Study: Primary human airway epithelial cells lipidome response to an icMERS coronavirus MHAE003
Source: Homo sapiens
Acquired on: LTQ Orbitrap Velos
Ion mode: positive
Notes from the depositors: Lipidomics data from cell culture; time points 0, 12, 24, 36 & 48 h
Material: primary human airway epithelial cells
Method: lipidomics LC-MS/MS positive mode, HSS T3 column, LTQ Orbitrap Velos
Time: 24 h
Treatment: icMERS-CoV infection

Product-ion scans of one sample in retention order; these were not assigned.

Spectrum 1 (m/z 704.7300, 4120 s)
184.123(7%)
436.537(4%)
438.689(3%)
478.817(3%)
520.509(2%)
562.931(3%)
563.882(3%)
591.881(2%)
604.973(2%)
630.943(3%)
631.914(2%)
644.930(8%)
645.806(4%)
646.943(7%)
648.040(3%)
648.982(5%)
658.111(3%)
659.000(2%)
659.981(2%)
661.122(3%)
662.962(3%)
668.999(8%)
670.026(4%)
671.955(3%)
673.012(6%)
675.144(3%)
676.061(2%)
677.028(3%)
686.064(26%)
686.976(100%)
687.980(33%)

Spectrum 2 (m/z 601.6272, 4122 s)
137.148(5%)
149.195(2%)
165.204(2%)
191.218(3%)
321.290(2%)
461.653(2%)
475.681(4%)
489.715(3%)
503.772(3%)
517.809(4%)
527.805(3%)
531.726(3%)
543.764(6%)
545.767(4%)
559.826(2%)
582.859(8%)
583.861(100%)
584.812(16%)

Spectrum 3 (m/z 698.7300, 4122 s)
364.390(3%)
408.773(3%)
409.704(3%)
426.651(4%)
434.776(3%)
455.690(4%)
469.774(3%)
552.807(58%)
553.793(73%)
554.404(4%)
566.836(53%)
567.844(100%)
572.849(3%)
580.820(3%)
581.790(6%)
600.710(3%)
611.873(7%)
612.802(5%)
613.742(2%)
614.829(3%)
634.909(15%)
635.900(37%)
638.872(2%)
639.864(2%)
640.867(11%)
641.810(7%)
642.691(4%)
652.928(3%)
663.011(3%)
663.927(4%)
664.931(3%)
670.858(3%)
679.940(73%)
680.920(62%)
681.827(9%)
682.920(3%)

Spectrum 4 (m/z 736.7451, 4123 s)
184.236(4%)
281.291(4%)
285.337(3%)
299.374(4%)
355.396(5%)
365.436(5%)
383.378(4%)
425.453(5%)
436.813(4%)
452.759(5%)
467.570(4%)
480.694(16%)
481.670(5%)
595.007(5%)
596.133(3%)
610.531(7%)
638.982(3%)
663.998(3%)
666.862(3%)
673.950(27%)
676.943(5%)
678.026(4%)
678.925(14%)
679.871(4%)
680.910(12%)
683.995(3%)
690.221(3%)
692.981(3%)
700.968(15%)
701.950(37%)
702.881(4%)
704.805(13%)
706.782(6%)
718.031(19%)
718.956(100%)
719.909(44%)

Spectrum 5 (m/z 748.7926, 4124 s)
453.554(4%)
467.739(2%)
483.712(3%)
511.697(2%)
520.782(2%)
521.735(7%)
553.869(2%)
555.935(3%)
594.715(2%)
606.935(3%)
609.027(4%)
618.821(3%)
632.306(2%)
635.985(2%)
647.921(3%)
651.732(4%)
662.859(4%)
665.932(2%)
675.970(4%)
680.025(8%)
687.213(3%)
690.028(2%)
691.919(17%)
693.748(13%)
704.100(4%)
705.771(6%)
706.989(5%)
707.910(18%)
714.025(6%)
715.063(2%)
718.004(6%)
720.143(2%)
722.027(3%)
731.133(11%)
731.993(100%)
732.945(34%)

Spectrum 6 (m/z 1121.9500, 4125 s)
512.598(3%)
529.768(2%)
530.721(2%)
561.623(23%)
562.665(21%)
883.052(4%)
1051.223(8%)
1074.334(5%)
1091.214(100%)
1092.138(2%)
1105.412(8%)

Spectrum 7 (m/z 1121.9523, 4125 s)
489.654(3%)
529.586(5%)
553.842(3%)
554.868(5%)
560.906(3%)
561.625(36%)
567.838(4%)
568.796(4%)
702.764(3%)
881.994(4%)
1050.147(10%)
1073.222(7%)
1090.197(100%)
1104.249(6%)

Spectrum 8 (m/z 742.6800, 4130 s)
403.657(4%)
475.737(4%)
495.668(25%)
496.674(100%)
498.593(3%)
523.684(14%)
524.679(62%)
525.695(81%)
552.754(10%)
553.747(18%)
574.977(4%)
588.819(2%)
601.681(10%)
644.005(2%)
644.956(3%)
681.794(3%)
682.910(6%)
683.875(12%)
684.977(14%)
685.930(7%)
686.975(9%)
696.091(4%)
696.996(3%)
698.929(2%)
700.993(3%)
706.992(2%)
710.979(4%)
715.014(2%)
723.996(49%)
725.000(73%)
726.023(7%)

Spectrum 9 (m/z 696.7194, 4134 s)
191.231(11%)
197.139(3%)
233.273(4%)
410.674(3%)
412.657(9%)
426.672(6%)
524.976(3%)
565.835(3%)
571.764(4%)
578.819(18%)
579.877(27%)
580.838(3%)
589.960(7%)
591.970(4%)
608.808(9%)
611.977(3%)
612.987(3%)
613.891(3%)
622.839(8%)
631.897(9%)
636.538(4%)
638.941(29%)
639.911(20%)
640.911(7%)
643.920(9%)
646.000(5%)
647.913(5%)
652.940(3%)
661.148(5%)
661.909(11%)
662.851(3%)
664.742(5%)
677.891(14%)
678.901(100%)
679.896(32%)
680.939(3%)

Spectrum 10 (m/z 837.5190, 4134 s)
340.099(26%)
462.126(4%)
480.771(5%)
524.794(4%)
556.735(5%)
582.854(3%)
585.661(3%)
614.856(5%)
652.957(3%)
654.712(3%)
679.986(4%)
720.991(3%)
724.906(3%)
736.126(3%)
740.083(3%)
749.881(6%)
750.967(10%)
762.935(4%)
764.008(3%)
764.939(3%)
766.249(3%)
777.130(4%)
777.824(15%)
778.914(29%)
780.191(17%)
780.958(100%)
781.892(72%)
782.955(3%)
791.098(5%)
793.921(3%)
800.521(3%)
802.146(5%)
805.512(4%)
819.170(45%)
820.094(74%)
820.756(34%)

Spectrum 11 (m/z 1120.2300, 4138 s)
106.921(2%)
254.283(4%)
255.288(5%)
296.330(24%)
297.333(16%)
300.326(3%)
310.346(3%)
352.392(4%)
358.799(2%)
535.591(4%)
536.600(3%)
548.606(5%)
549.617(6%)
550.620(3%)
552.606(49%)
553.610(91%)
554.613(44%)
566.622(52%)
567.625(100%)
568.629(50%)
885.137(2%)

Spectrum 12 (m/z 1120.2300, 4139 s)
552.824(50%)
553.841(95%)
554.837(44%)
566.838(45%)
567.839(100%)
568.844(52%)
1102.443(3%)

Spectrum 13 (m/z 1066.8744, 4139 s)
464.481(86%)
465.300(2%)
506.510(4%)
603.722(100%)
604.704(3%)
631.666(3%)
756.746(3%)
1048.344(4%)
1049.322(6%)

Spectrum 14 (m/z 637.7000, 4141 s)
259.308(23%)
340.698(3%)
352.682(4%)
580.738(3%)
581.683(11%)
590.933(8%)
591.885(63%)
602.913(4%)
605.895(3%)
607.925(5%)
608.988(3%)
610.009(7%)
618.941(28%)
619.913(100%)
620.992(32%)

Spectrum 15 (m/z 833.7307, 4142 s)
184.056(7%)
356.285(5%)
497.464(9%)
534.554(8%)
536.724(6%)
547.707(8%)
549.593(6%)
550.831(4%)
562.948(5%)
576.807(4%)
621.278(4%)
633.953(4%)
635.758(4%)
649.930(4%)
707.725(6%)
709.955(6%)
747.022(9%)
771.031(4%)
773.094(7%)
774.022(9%)
775.018(7%)
775.951(15%)
777.187(6%)
777.968(27%)
787.019(5%)
788.091(8%)
789.237(5%)
790.113(7%)
797.944(9%)
799.137(10%)
802.152(9%)
805.121(5%)
806.035(5%)
815.244(36%)
816.159(100%)
817.118(24%)

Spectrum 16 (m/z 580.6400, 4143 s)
561.886(29%)
562.903(100%)
563.909(47%)

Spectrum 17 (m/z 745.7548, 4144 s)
184.124(3%)
461.654(3%)
475.502(3%)
489.549(4%)
517.626(2%)
545.749(2%)
561.813(2%)
601.688(3%)
603.804(5%)
604.715(24%)
613.873(3%)
643.773(3%)
646.100(2%)
647.888(3%)
657.984(3%)
659.874(2%)
669.925(2%)
671.853(2%)
674.021(2%)
684.957(2%)
685.993(8%)
686.887(4%)
687.915(9%)
689.094(6%)
689.840(80%)
690.518(4%)
700.145(3%)
701.986(3%)
704.066(4%)
710.061(10%)
713.940(6%)
714.771(2%)
716.027(3%)
727.098(19%)
727.984(100%)
728.878(7%)

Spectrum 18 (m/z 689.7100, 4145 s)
436.710(5%)
465.691(3%)
478.685(4%)
479.667(3%)
492.703(4%)
493.771(3%)
506.672(5%)
507.779(4%)
520.760(4%)
521.687(3%)
534.811(4%)
535.807(3%)
548.788(6%)
549.783(4%)
562.803(4%)
576.833(10%)
577.815(4%)
590.824(4%)
604.875(6%)
605.961(4%)
613.892(4%)
629.994(5%)
631.028(5%)
631.917(9%)
632.898(7%)
633.837(12%)
642.936(3%)
643.933(3%)
647.915(4%)
652.936(4%)
653.924(22%)
656.935(4%)
657.909(8%)
670.961(47%)
671.938(100%)
672.813(10%)

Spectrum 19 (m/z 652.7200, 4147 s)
95.085(3%)
97.100(2%)
109.101(3%)
123.117(3%)
130.086(3%)
267.268(5%)
268.271(9%)
269.274(4%)
282.314(4%)
295.299(60%)
296.302(100%)
297.305(43%)
300.323(4%)
323.330(48%)
324.333(94%)
325.336(48%)
328.356(6%)
329.360(5%)
338.377(2%)
351.358(4%)
352.364(7%)
353.368(3%)
356.387(6%)
357.390(4%)
633.711(2%)
634.677(5%)

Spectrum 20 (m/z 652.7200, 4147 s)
298.274(6%)
338.693(6%)
356.678(33%)
358.663(10%)
384.701(6%)
385.674(9%)
386.656(7%)
396.728(3%)
426.710(4%)
469.682(4%)
492.818(8%)
548.829(4%)
554.734(4%)
564.861(17%)
567.909(4%)
589.870(11%)
592.745(9%)
594.804(6%)
595.745(7%)
596.875(17%)
603.921(3%)
606.962(13%)
616.936(8%)
619.236(6%)
620.949(11%)
625.037(4%)
633.934(27%)
634.854(100%)
635.829(24%)
643.454(5%)

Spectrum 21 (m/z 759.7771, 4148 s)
184.102(6%)
307.324(3%)
364.424(3%)
405.453(3%)
503.410(4%)
504.342(3%)
505.521(3%)
507.561(2%)
531.633(4%)
574.871(2%)
615.954(2%)
618.954(2%)
642.883(3%)
685.927(3%)
696.032(2%)
699.905(6%)
701.929(6%)
702.972(6%)
703.927(20%)
713.049(4%)
713.981(17%)
714.970(3%)
723.923(10%)
727.967(10%)
730.018(2%)
741.008(14%)
741.973(100%)
742.929(6%)
744.997(3%)

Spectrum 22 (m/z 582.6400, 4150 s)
324.661(8%)
325.695(11%)
352.699(5%)
353.718(7%)
564.016(100%)
564.938(5%)

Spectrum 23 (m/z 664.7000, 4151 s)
411.671(3%)
412.711(2%)
534.836(5%)
538.814(6%)
551.606(4%)
552.578(12%)
562.906(3%)
590.873(5%)
604.958(4%)
606.860(19%)
607.765(16%)
608.620(88%)
611.929(7%)
618.912(13%)
620.893(2%)
622.042(5%)
622.984(3%)
628.943(8%)
629.853(59%)
630.874(2%)
634.997(8%)
635.949(3%)
645.957(12%)
646.911(100%)
647.865(36%)

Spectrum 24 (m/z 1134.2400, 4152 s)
296.331(4%)
297.334(3%)
552.606(48%)
553.609(92%)
554.613(49%)
580.638(46%)
581.641(100%)
582.644(53%)

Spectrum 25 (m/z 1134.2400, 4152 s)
552.832(46%)
553.814(95%)
554.787(45%)
555.635(2%)
580.866(47%)
581.842(100%)
582.836(56%)

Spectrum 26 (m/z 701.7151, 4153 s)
225.276(3%)
239.260(3%)
253.259(4%)
267.325(5%)
281.334(4%)
295.357(3%)
421.450(4%)
449.655(7%)
477.716(5%)
491.726(6%)
519.705(6%)
533.817(7%)
547.722(5%)
561.770(6%)
575.761(5%)
582.838(7%)
583.877(13%)
584.875(4%)
585.876(4%)
589.816(5%)
603.856(5%)
613.870(5%)
617.827(5%)
625.954(3%)
627.958(5%)
631.877(3%)
641.877(6%)
643.977(8%)
645.867(9%)
655.998(6%)
659.989(3%)
665.904(11%)
669.888(3%)
682.973(14%)
683.917(100%)
684.874(6%)

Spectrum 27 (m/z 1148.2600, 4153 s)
109.123(5%)
109.923(5%)
123.072(7%)
192.889(6%)
235.057(5%)
275.165(5%)
282.723(6%)
296.329(11%)
325.363(10%)
352.393(9%)
353.400(9%)
412.145(6%)
541.081(5%)
566.620(48%)
567.625(100%)
568.630(48%)
580.635(54%)
581.641(89%)
582.642(44%)
650.830(6%)
686.875(6%)
731.739(5%)
742.297(6%)
880.181(5%)
1079.683(8%)

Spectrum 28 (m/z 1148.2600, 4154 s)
566.832(49%)
567.841(97%)
568.841(46%)
580.831(47%)
581.847(100%)
582.847(52%)

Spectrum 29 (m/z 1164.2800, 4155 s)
563.626(2%)
580.638(16%)
581.641(67%)
582.644(100%)
583.648(66%)
584.650(15%)

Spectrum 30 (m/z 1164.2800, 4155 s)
580.842(17%)
581.872(66%)
582.857(100%)
583.836(66%)
584.861(18%)

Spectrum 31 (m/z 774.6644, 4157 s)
184.146(2%)
441.419(16%)
546.774(2%)
580.844(100%)
581.677(3%)
589.821(5%)
590.882(3%)
633.834(2%)
700.915(3%)
713.945(4%)
715.013(3%)
715.965(3%)
716.951(3%)
717.979(4%)
718.968(4%)
725.612(3%)
727.970(3%)
728.944(3%)
730.012(3%)
731.026(2%)
738.043(3%)
739.018(4%)
742.126(4%)
743.156(4%)
747.088(2%)
756.033(26%)
757.006(42%)
757.926(7%)

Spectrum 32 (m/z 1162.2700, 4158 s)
580.638(49%)
581.640(100%)
582.644(48%)

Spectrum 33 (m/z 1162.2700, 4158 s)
580.873(54%)
581.867(100%)
582.860(53%)

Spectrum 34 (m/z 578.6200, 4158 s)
111.984(4%)
252.019(3%)
338.812(3%)
426.457(3%)
429.514(3%)
445.801(3%)
520.670(4%)
565.607(3%)
578.620(100%)

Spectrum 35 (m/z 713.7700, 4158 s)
132.138(19%)
133.141(6%)
580.638(7%)
581.640(51%)
582.644(100%)

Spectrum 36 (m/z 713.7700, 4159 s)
580.873(17%)
581.856(100%)
582.825(59%)
695.932(3%)

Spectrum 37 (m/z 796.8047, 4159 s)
109.101(2%)
113.060(4%)
131.070(5%)
184.072(3%)
590.512(4%)
627.489(8%)
628.491(29%)
683.551(16%)
684.554(100%)
739.619(5%)
740.616(48%)

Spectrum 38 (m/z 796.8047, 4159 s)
684.805(7%)
739.956(10%)
740.880(100%)
741.785(3%)
779.179(6%)

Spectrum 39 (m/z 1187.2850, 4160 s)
114.953(6%)
119.946(6%)
184.175(7%)
189.123(5%)
323.840(6%)
543.774(7%)
580.637(72%)
581.637(16%)
607.648(18%)
608.667(100%)
627.516(8%)
659.787(7%)
917.240(6%)
919.763(8%)
1100.493(6%)
1132.680(7%)
1184.454(6%)

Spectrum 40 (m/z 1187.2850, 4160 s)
580.858(71%)
581.837(13%)
582.817(6%)
606.844(7%)
607.891(14%)
608.885(100%)
609.789(2%)
